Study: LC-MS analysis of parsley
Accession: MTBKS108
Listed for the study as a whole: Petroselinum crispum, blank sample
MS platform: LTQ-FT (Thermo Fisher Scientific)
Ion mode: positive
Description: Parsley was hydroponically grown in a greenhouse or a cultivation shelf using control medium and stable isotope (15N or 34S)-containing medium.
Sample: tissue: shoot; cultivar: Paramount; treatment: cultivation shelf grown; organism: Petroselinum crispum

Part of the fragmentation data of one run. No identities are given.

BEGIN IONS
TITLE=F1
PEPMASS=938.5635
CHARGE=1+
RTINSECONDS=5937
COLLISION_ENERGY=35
903.3889 100
739.5626 10
902.7075 7
END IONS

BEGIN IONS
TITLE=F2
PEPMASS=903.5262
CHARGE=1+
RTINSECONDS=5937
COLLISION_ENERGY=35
471.4314 100
575.5849 81
557.6367 29
739.4087 21
496.5200 19
885.4333 18
721.4686 16
453.3159 15
635.3777 10
703.6171 6
497.5179 5
419.4913 5
693.4759 5
884.5059 5
867.5667 4
END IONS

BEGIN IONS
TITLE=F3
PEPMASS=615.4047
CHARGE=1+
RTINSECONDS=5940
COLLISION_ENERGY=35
597.4348 100
429.4359 20
557.5026 17
261.2467 10
299.2301 6
579.6205 4
497.3687 4
311.2302 4
389.2428 4
END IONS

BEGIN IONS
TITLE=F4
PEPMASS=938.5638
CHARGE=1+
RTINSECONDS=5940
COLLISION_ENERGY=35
903.3116 100
919.5550 22
739.5124 14
878.9801 13
769.6661 12
885.4237 10
507.4899 10
920.5419 10
659.4557 9
719.4041 9
921.2446 7
574.5341 6
882.7724 6
529.5911 5
658.3255 5
721.4154 5
625.8599 4
557.4415 4
894.5276 4
END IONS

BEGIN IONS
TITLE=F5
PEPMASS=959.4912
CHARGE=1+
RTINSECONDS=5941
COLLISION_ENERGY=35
795.4714 100
527.1923 21
471.3160 15
END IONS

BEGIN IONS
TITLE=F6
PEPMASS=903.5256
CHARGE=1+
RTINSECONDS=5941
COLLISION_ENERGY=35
471.4172 100
575.5842 66
885.4877 34
739.5969 25
557.5700 25
635.4772 17
496.4532 16
453.3723 10
867.3524 8
721.3898 8
738.6429 5
884.4339 4
END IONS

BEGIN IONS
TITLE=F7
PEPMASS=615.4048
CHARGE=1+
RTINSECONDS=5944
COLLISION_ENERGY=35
597.4178 100
429.2958 23
557.4946 20
247.2558 7
261.2394 6
539.4931 6
389.4125 6
497.4582 5
299.3188 5
523.4211 5
363.3132 5
377.3585 5
221.2212 4
END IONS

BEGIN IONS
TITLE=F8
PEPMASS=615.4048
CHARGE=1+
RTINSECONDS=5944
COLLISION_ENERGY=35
598.4090 100
430.3535 18
558.4794 15
599.5347 15
429.2999 6
540.3929 6
580.4211 5
559.5216 5
378.3511 5
262.2669 4
261.1263 4
390.4186 4
END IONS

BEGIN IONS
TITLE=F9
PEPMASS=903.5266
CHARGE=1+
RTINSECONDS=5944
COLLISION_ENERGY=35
471.3923 100
575.5617 78
557.5673 28
739.6218 25
496.4998 22
703.6004 12
453.3384 11
885.3107 10
721.5801 7
635.3677 7
867.5976 7
539.3539 6
885.9836 6
884.6706 6
739.0145 5
641.8553 5
END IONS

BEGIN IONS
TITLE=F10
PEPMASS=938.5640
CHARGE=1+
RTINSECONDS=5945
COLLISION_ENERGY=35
903.3735 100
739.2729 8
END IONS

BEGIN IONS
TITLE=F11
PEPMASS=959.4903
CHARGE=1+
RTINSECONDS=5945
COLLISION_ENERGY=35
795.5084 100
796.5562 34
471.2610 26
527.3002 22
528.4294 8
END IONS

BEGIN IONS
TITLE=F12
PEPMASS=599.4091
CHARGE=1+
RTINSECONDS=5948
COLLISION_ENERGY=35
581.4947 100
431.4227 36
377.3470 31
541.5153 30
233.1461 21
563.5856 20
417.4280 19
557.4260 18
459.4572 17
507.4539 16
209.1101 15
261.2315 13
391.3002 13
365.2840 13
383.4088 11
413.3451 11
523.4362 10
287.2972 10
249.2619 10
299.3538 9
379.3898 9
221.1739 8
END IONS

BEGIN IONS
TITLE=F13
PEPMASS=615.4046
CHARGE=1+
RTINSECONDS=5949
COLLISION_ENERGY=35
597.5923 100
429.4002 23
557.4299 15
261.2500 8
539.4106 7
596.9112 6
377.3127 6
299.2007 6
523.4518 6
247.2907 5
389.3356 5
287.1246 5
221.0734 5
497.5322 5
445.2226 5
579.5600 4
447.3377 4
513.4501 4
END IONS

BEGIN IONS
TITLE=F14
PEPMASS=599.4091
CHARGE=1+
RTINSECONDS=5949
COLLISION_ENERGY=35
581.4938 100
431.3107 46
582.4507 35
377.2891 32
365.3842 25
563.4578 23
583.3703 19
209.1196 19
233.2060 19
417.3879 16
541.6280 16
459.1926 14
557.4957 13
432.4397 13
499.4845 13
383.2878 12
221.1444 12
523.5576 11
507.3929 11
378.3284 11
287.1705 11
375.4597 9
END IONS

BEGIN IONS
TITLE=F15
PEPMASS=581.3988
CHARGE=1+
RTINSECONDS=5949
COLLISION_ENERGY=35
563.4894 100
413.2646 24
523.4928 16
395.4083 13
481.3950 13
505.4460 10
539.3893 9
221.1329 7
311.3439 7
299.1559 6
273.3013 6
463.5099 6
479.4331 6
521.6905 5
425.4602 5
461.4561 5
355.3260 5
383.1801 5
439.4801 5
285.1402 5
235.1290 5
275.2879 5
END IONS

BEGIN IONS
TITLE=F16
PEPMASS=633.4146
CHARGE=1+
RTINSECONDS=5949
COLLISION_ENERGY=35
614.6097 100
615.5051 42
575.6373 41
574.5942 28
573.5424 21
576.7103 21
589.6047 18
502.3051 17
407.4138 14
586.4938 13
545.6382 13
451.4971 13
265.1933 12
314.3511 11
556.6384 11
248.0848 10
400.6533 10
461.4703 9
590.3816 9
572.2929 9
618.2873 9
233.1177 9
END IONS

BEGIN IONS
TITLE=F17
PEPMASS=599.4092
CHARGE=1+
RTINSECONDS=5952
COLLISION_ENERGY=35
581.5013 100
431.3696 36
377.4124 35
563.5266 25
459.4880 21
233.2353 17
541.6119 16
383.3735 16
417.2817 15
209.1022 15
365.4022 14
391.3557 14
499.3851 13
413.3753 13
557.3281 13
523.5258 11
363.3710 10
275.1909 10
287.2581 10
507.2287 10
481.4149 9
379.1387 9
END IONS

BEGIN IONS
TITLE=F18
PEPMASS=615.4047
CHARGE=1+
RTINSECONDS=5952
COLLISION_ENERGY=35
597.4921 100
429.3791 30
598.4992 30
557.4830 15
261.1931 7
558.4833 7
221.0688 7
311.2931 6
389.4008 6
579.5504 6
377.3716 6
430.4819 5
299.2084 5
287.2241 5
285.2603 5
445.2035 5
539.4343 5
247.2316 4
363.1934 4
399.3565 4
END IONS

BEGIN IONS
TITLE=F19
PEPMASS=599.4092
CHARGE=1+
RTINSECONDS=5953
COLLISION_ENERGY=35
581.5079 100
377.3357 49
431.3524 34
582.5316 33
563.4156 25
417.3313 23
541.4523 20
365.3926 18
209.1727 13
557.3868 13
233.2637 13
583.3475 13
459.3105 13
223.0531 12
383.4290 11
247.2043 11
221.2066 10
299.2870 10
273.2610 10
523.4995 10
379.3859 9
285.1902 9
END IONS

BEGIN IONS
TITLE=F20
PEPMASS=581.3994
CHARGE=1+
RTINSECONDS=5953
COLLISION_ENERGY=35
563.5021 100
413.3834 31
523.4724 18
481.4660 12
505.4622 11
311.3370 11
395.3541 10
299.3554 10
539.7097 9
269.2814 7
251.2358 7
317.3078 6
441.4653 6
373.3104 6
363.3663 6
479.4880 6
221.2328 6
545.5352 5
463.5018 5
313.3350 5
411.3909 5
285.2046 5
END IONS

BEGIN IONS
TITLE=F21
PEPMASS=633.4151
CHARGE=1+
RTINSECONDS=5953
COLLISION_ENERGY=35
614.5964 100
615.4904 48
451.4645 29
575.5508 24
573.5709 15
587.4166 14
333.1703 11
589.3036 10
433.4846 9
273.2318 9
574.3045 9
354.9699 8
309.3665 8
379.1376 8
419.1448 8
479.4982 8
512.5503 8
586.3353 7
338.3158 7
475.8882 7
223.2794 7
346.2303 7
END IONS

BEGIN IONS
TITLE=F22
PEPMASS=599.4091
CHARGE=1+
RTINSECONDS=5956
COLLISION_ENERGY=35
581.4889 100
431.3906 33
377.3531 26
563.6605 20
417.4773 19
541.5040 17
383.3672 16
247.2567 15
209.1656 14
391.4144 14
413.4718 13
523.4155 12
365.3801 12
459.4949 12
557.3704 12
223.1463 11
233.1889 11
507.1884 11
311.2065 10
273.1510 9
299.2019 9
291.2255 9
END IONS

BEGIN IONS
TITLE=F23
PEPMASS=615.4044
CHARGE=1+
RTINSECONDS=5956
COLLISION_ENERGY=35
597.4580 100
598.4507 35
429.3467 25
557.4131 20
261.2778 9
558.4799 8
389.3624 8
247.2311 7
221.1147 7
430.4319 6
299.2822 5
311.1729 5
445.4592 5
447.3156 5
363.1804 4
377.3685 4
539.4738 4
END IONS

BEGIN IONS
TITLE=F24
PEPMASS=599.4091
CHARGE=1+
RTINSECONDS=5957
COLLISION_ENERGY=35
581.4810 100
377.2814 44
431.3093 40
582.5261 37
563.5069 27
417.2812 23
541.5212 20
365.3293 18
233.2364 16
499.2845 15
557.5330 14
249.2429 12
413.3231 11
507.4705 11
542.4824 11
247.1235 11
523.3600 11
261.2543 11
209.0961 11
391.4355 11
378.2921 10
383.4389 10
END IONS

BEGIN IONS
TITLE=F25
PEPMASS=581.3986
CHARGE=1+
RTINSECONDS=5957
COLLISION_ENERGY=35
563.5023 100
413.3314 24
523.4777 19
395.3264 16
311.3661 11
505.3947 11
539.5956 10
481.4404 9
269.1495 8
299.3293 8
209.1128 7
373.3661 7
545.4099 7
247.2364 6
355.3574 6
287.2245 6
335.2487 6
479.4163 6
521.3442 6
317.2277 5
195.0896 5
363.3022 5
END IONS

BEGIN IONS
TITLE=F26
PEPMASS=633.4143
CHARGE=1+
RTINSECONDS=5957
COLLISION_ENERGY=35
614.3762 100
615.4378 77
575.5510 56
573.5580 52
409.4272 33
445.2048 32
407.4145 26
369.0879 24
574.4952 23
288.9747 21
281.3389 21
559.4966 20
485.2533 19
577.4761 19
605.0292 18
529.4783 18
590.6172 16
447.4352 16
560.4248 15
540.4355 15
262.2196 15
264.2812 15
END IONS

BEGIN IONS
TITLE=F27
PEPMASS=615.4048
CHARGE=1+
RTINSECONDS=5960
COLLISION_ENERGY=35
597.4944 100
598.4764 27
429.3297 23
557.4672 13
261.2843 8
221.1383 7
311.1755 6
299.3231 6
558.5242 5
285.0384 5
363.2462 5
377.3372 5
247.1934 4
430.3615 4
END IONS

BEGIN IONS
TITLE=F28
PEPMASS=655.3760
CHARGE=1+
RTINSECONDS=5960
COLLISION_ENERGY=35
597.4442 100
549.4244 29
563.4852 19
539.3775 12
491.4308 10
637.4675 7
457.3314 5
END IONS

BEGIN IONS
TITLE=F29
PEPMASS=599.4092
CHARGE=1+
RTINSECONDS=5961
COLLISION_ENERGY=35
582.4835 100
583.4926 47
432.4464 21
542.6661 21
378.3619 15
564.5182 13
542.0324 13
558.5878 13
377.3916 12
233.2293 10
418.5079 9
524.4807 9
431.5162 9
460.5137 9
366.3828 9
414.2477 9
374.3671 8
508.3668 7
221.1909 6
415.2822 6
500.5409 6
222.1487 6
END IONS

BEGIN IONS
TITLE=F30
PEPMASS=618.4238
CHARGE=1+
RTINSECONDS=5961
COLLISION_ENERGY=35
599.4695 100
559.5621 20
600.5056 16
431.4451 13
430.3835 11
300.2572 7
557.3838 7
525.5649 5
581.5464 5
437.1375 4
515.4602 4
246.8312 4
END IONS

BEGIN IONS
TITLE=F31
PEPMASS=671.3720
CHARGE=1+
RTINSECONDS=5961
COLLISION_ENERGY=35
613.4326 100
565.4251 28
579.4496 14
507.3560 9
555.4005 7
473.3519 4
END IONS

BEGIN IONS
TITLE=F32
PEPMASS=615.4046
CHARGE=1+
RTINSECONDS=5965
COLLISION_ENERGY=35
598.4750 100
599.5350 22
558.4027 20
430.4664 14
429.3925 6
498.3541 6
364.2612 5
299.3383 5
580.3471 5
540.5746 4
390.2760 4
END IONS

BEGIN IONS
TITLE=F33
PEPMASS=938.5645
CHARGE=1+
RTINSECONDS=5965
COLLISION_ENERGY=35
903.3048 100
919.7173 17
659.3235 9
721.7781 7
418.3178 7
869.5334 7
920.7180 6
416.9243 5
575.5006 5
877.3484 5
739.6956 5
874.1875 5
885.3036 5
714.6603 4
894.7327 4
END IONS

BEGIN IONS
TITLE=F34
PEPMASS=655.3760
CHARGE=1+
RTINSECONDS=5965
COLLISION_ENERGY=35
597.4461 100
549.4886 31
563.4499 18
539.4676 14
491.4642 11
637.5390 10
505.3862 5
457.4336 4
END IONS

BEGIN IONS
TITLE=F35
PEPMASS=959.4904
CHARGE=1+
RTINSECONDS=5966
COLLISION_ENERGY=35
795.5667 100
527.3147 14
471.2192 13
940.6084 8
941.5518 5
END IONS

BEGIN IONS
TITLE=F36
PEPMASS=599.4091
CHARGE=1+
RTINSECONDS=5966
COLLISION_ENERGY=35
582.4951 100
583.5281 43
542.4728 25
378.3495 23
432.4645 15
418.4177 13
524.2184 12
377.3524 10
564.4988 10
460.3550 10
379.3524 10
558.4901 10
209.0778 9
500.4796 9
365.3984 9
565.5921 8
366.2988 7
417.4153 7
300.3153 7
433.5321 7
311.3094 7
273.1815 7
END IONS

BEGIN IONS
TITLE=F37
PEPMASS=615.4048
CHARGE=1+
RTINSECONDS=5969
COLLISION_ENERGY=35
597.4240 100
429.3603 20
557.4399 19
447.2878 6
261.2181 5
389.4319 5
247.0582 5
377.4302 5
523.4171 5
539.5054 5
299.2161 5
285.2743 4
221.1603 4
579.5221 4
END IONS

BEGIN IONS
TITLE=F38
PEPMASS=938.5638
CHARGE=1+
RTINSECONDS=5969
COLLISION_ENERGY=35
903.4860 100
739.3239 12
919.7628 11
920.5886 9
471.3433 8
885.3699 8
902.3188 7
703.3606 6
575.5001 4
721.6616 4
END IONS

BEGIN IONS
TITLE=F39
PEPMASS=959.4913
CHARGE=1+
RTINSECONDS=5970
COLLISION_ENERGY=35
795.4543 100
471.2006 21
527.3917 21
END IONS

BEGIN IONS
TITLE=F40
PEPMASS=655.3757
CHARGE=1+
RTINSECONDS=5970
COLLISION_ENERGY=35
597.4243 100
549.4167 29
563.5206 20
539.4920 14
491.4364 11
637.5607 11
505.3611 7
636.5367 4
END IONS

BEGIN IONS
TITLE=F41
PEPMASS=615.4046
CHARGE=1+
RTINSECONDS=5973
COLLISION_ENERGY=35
597.4642 100
429.4520 22
557.4980 14
287.2646 6
497.3781 6
523.3629 6
447.3783 5
389.4615 5
579.4698 5
261.2529 5
299.3029 5
539.4196 4
513.4774 4
233.2309 4
273.3165 4
275.2043 4
247.2048 4
END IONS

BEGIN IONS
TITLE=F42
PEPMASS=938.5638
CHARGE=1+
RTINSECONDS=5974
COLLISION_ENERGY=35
903.4634 100
902.8040 14
739.4727 14
885.4166 13
919.5312 7
557.3742 6
471.3666 6
721.4343 5
607.5433 5
417.1360 4
END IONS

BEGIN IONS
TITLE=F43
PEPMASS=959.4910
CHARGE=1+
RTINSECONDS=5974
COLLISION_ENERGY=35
795.4910 100
527.3772 24
471.1945 17
END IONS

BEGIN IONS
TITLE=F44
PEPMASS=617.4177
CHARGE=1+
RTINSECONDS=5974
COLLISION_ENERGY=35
598.4365 100
599.4944 22
430.3663 18
558.5296 17
429.3273 6
378.2649 5
580.5416 5
514.5604 5
261.3232 4
431.3890 4
524.3536 4
312.1529 4
END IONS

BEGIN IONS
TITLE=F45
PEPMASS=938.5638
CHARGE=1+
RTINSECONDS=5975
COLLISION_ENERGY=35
903.3892 100
739.4595 12
885.6610 9
721.3905 4
END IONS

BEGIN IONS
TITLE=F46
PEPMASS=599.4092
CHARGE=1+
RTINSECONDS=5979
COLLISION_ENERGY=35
581.6065 100
377.3378 28
563.4471 27
541.3857 27
431.5098 23
365.3283 18
383.3345 17
209.1454 17
291.3340 16
580.8868 14
417.3043 14
221.1232 14
299.2745 12
233.1388 12
247.2092 12
261.1485 10
391.3476 10
292.3163 10
459.3763 10
507.4508 10
389.2591 9
499.4507 9
END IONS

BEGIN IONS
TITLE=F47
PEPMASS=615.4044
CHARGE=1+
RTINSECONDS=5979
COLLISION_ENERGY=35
597.4273 100
429.3918 21
557.5375 15
261.2238 9
389.3318 6
377.2988 5
539.4196 4
247.0406 4
363.3207 4
END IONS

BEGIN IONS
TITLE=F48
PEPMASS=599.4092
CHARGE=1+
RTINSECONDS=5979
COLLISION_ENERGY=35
581.4882 100
582.5811 37
431.3123 37
377.2891 33
541.3719 20
563.4379 16
299.2848 14
459.2867 13
365.3398 13
557.5532 13
233.2967 12
413.3828 11
209.0960 10
311.2182 10
249.2291 10
375.3416 10
383.3935 10
221.1837 9
523.4089 9
417.4163 9
499.3972 9
507.3591 9
END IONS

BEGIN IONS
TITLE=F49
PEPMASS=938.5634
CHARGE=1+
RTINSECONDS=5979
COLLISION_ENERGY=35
903.4020 100
739.6055 10
885.4434 8
721.4000 4
END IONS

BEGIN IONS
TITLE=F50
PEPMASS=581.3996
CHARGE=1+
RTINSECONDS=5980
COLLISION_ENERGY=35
563.4485 100
413.3798 30
523.4766 15
481.3877 12
539.4778 11
395.3987 9
505.4184 9
311.2589 8
299.2771 7
269.2282 7
373.2930 6
247.1543 6
463.4148 5
313.2241 5
317.3652 5
441.4384 5
275.1498 5
273.2027 5
234.9859 5
209.1759 4
427.3018 4
221.1196 4
END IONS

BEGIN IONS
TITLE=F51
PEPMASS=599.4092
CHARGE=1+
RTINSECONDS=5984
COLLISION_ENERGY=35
581.5062 100
377.3072 33
563.5145 29
431.4293 27
541.5087 27
417.3582 20
209.1534 18
580.8936 16
291.2822 14
365.2811 14
459.3326 13
523.5494 13
221.1234 12
285.1764 11
557.5607 11
233.2667 11
493.2740 10
391.3203 10
299.2623 10
413.3326 10
383.4264 10
507.4573 10
END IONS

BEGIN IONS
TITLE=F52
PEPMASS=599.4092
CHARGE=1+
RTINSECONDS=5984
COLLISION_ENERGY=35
581.5200 100
377.3381 41
431.3810 39
541.4852 32
582.5557 32
563.4969 21
233.1232 21
417.4055 16
209.0847 16
365.3353 15
379.3977 15
373.3699 13
413.4094 13
459.3858 12
499.4264 12
542.5076 12
557.5016 12
247.0972 12
391.3434 12
341.3884 11
299.3408 11
311.2937 11
END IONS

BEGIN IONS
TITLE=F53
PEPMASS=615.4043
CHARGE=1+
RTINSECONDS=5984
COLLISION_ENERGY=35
597.4758 100
598.4816 26
429.3544 23
557.4424 21
261.1342 7
558.4579 7
377.4183 6
363.3796 6
447.3848 5
247.3111 5
221.1956 5
389.2133 5
523.5065 5
287.2565 5
285.3027 5
430.3975 4
299.3008 4
497.3908 4
445.5045 4
END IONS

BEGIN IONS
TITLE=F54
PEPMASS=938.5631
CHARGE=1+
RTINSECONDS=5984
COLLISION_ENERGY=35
903.3958 100
739.4133 11
885.5330 9
471.5139 4
721.5440 4
END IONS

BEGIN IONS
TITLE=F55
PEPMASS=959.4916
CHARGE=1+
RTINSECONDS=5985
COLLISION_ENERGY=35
795.4708 100
796.5836 34
471.2952 21
527.2938 21
472.2997 9
889.5200 5
END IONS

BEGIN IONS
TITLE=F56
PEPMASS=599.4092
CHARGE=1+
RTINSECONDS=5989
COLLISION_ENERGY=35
581.4406 100
377.3406 37
431.3393 33
563.4749 22
541.5655 20
417.3685 17
209.1590 17
233.2294 16
507.3941 15
299.3610 14
459.3622 13
383.3585 13
221.2383 12
291.2135 11
223.1915 11
235.2085 10
373.3712 10
413.3445 9
499.5397 9
557.4297 9
365.3481 9
379.3819 8
END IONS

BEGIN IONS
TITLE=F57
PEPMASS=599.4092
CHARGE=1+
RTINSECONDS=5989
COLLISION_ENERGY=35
581.4997 100
582.4728 48
431.3751 41
377.3632 38
563.4916 27
541.5540 27
417.3567 21
557.3826 17
299.2776 16
233.1953 15
209.0525 15
287.3296 14
221.2693 14
507.5659 13
273.2043 13
223.2407 11
289.2330 11
523.4276 11
247.1614 11
363.4440 11
383.3797 10
391.3434 10
END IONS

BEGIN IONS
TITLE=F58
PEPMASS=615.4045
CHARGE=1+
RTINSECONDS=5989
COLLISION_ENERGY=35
597.4914 100
598.4766 37
429.3244 22
557.3796 17
261.1534 10
221.1535 6
377.4193 6
497.5636 6
285.2771 6
558.5259 6
447.3620 6
430.3392 6
299.3254 6
523.4709 5
311.2191 5
445.3433 5
247.1838 5
539.4286 5
273.1108 5
579.4327 5
389.2974 4
END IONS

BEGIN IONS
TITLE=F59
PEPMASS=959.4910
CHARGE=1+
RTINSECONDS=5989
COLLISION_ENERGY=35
795.5297 100
796.5869 42
527.3035 26
471.2988 20
528.1318 4
END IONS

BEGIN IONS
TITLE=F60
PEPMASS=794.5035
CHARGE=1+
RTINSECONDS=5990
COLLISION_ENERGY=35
613.4470 100
776.6356 32
775.5724 25
522.5623 19
533.6779 14
457.7603 14
656.6259 13
355.2697 13
521.3539 13
569.4503 12
748.3494 11
680.3760 10
708.6203 10
758.5666 9
601.4971 9
750.4155 8
549.5283 8
391.4000 7
712.0974 7
599.7090 7
416.3850 7
737.7532 7
END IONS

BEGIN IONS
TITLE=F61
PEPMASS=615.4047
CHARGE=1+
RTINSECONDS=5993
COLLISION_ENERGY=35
597.4642 100
598.5919 36
429.3843 16
557.4957 12
261.2203 9
558.4875 6
221.0731 6
389.4627 6
509.3530 6
247.1864 6
363.3258 5
445.5084 5
285.1713 5
430.3966 5
311.3727 5
299.2880 5
273.2914 4
523.5439 4
END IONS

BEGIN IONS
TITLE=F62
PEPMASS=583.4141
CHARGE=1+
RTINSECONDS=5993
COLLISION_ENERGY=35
565.5922 100
377.2846 59
491.4649 49
490.3223 46
564.5123 42
233.0280 25
547.6112 19
363.3959 18
351.3044 17
443.3518 17
395.3737 16
414.3787 15
349.3260 13
429.4637 12
221.2637 12
261.2603 11
167.1307 11
311.2454 11
389.2952 11
259.2398 11
523.3710 10
247.2345 10
END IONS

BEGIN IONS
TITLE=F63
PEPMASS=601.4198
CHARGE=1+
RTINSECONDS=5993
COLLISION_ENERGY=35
582.4664 100
363.2571 52
583.4617 34
234.2597 31
209.0898 31
432.4562 28
557.4698 27
558.4332 25
585.4886 25
378.2977 23
564.4760 20
233.2404 19
362.2341 18
447.2792 18
223.1990 17
219.1457 16
221.1107 15
299.1751 15
197.1759 14
283.1188 14
364.3729 14
377.3566 13
END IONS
